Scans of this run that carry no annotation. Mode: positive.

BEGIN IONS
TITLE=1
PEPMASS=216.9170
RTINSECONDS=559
80.9479 100
82.9440 17
155.0755 30
173.1036 15
199.0471 19
215.1037 27
END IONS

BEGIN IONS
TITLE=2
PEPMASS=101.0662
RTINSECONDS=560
100.0725 13
100.1115 3
101.0343 4
101.0712 100
END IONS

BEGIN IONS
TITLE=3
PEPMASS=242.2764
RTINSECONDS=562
86.1055 56
87.9771 31
99.1173 69
107.9710 100
120.0826 31
135.9906 44
156.0008 51
169.0921 42
184.8833 42
186.8922 35
195.9697 49
202.0986 45
202.1405 44
203.1179 56
END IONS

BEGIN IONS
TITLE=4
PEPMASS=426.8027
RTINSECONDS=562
90.9760 100
131.0092 8
144.9100 8
146.1211 8
184.8911 9
188.9089 11
190.9055 8
226.9503 19
252.8724 14
258.8938 15
289.0779 12
357.1811 9
357.2326 12
425.2130 9
END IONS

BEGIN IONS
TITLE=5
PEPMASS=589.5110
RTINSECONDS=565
76.0217 3
107.9672 3
163.1475 5
216.9247 8
226.9483 4
278.9753 4
284.8066 3
284.8984 3
293.1725 3
389.9005 4
421.2215 3
496.8843 3
586.4855 4
587.5488 100
END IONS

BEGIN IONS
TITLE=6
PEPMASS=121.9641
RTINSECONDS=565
95.0617 11
121.9639 100
END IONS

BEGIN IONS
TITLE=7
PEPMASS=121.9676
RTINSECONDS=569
83.0485 7
103.9540 6
121.9657 100
END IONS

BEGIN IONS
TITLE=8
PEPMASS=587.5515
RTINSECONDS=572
80.9476 5
216.9259 6
218.9182 6
226.9516 7
321.2426 4
324.8953 4
352.8930 10
381.0305 4
584.0049 5
584.0655 12
584.3979 13
584.7243 4
585.4743 4
587.5509 100
END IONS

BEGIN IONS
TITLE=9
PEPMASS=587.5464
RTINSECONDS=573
90.9776 7
121.1106 5
216.9254 12
253.0759 6
254.0452 6
284.8177 4
285.9271 6
352.8034 6
353.9219 5
554.3875 4
584.0739 10
584.7242 13
585.5004 8
587.5495 100
END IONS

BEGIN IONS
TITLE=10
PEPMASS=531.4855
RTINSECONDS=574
83.0493 3
90.9756 19
132.9861 6
147.0125 3
158.9646 10
226.8770 4
226.9506 51
258.9939 4
267.1160 4
282.2790 3
328.9254 3
403.2060 4
529.3594 6
531.4893 100
END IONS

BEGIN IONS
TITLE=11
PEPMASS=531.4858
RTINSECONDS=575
90.9762 12
135.0057 2
158.9638 6
195.9676 2
226.9528 20
227.9567 2
256.9516 2
268.9633 2
372.2288 2
386.3396 2
472.6580 2
529.3738 2
529.6194 2
531.4870 100
END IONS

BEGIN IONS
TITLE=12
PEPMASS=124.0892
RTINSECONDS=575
80.0177 1
82.0619 1
83.0608 2
106.1147 1
107.0618 1
124.0867 100
END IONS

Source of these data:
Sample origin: Homo sapiens
Acquired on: impact
Extract: ethanol-water (9:1)
Time: day 18
Material: feces
Clinical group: healthy
Method: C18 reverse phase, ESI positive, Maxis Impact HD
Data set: Malawi Legume Study
Accession: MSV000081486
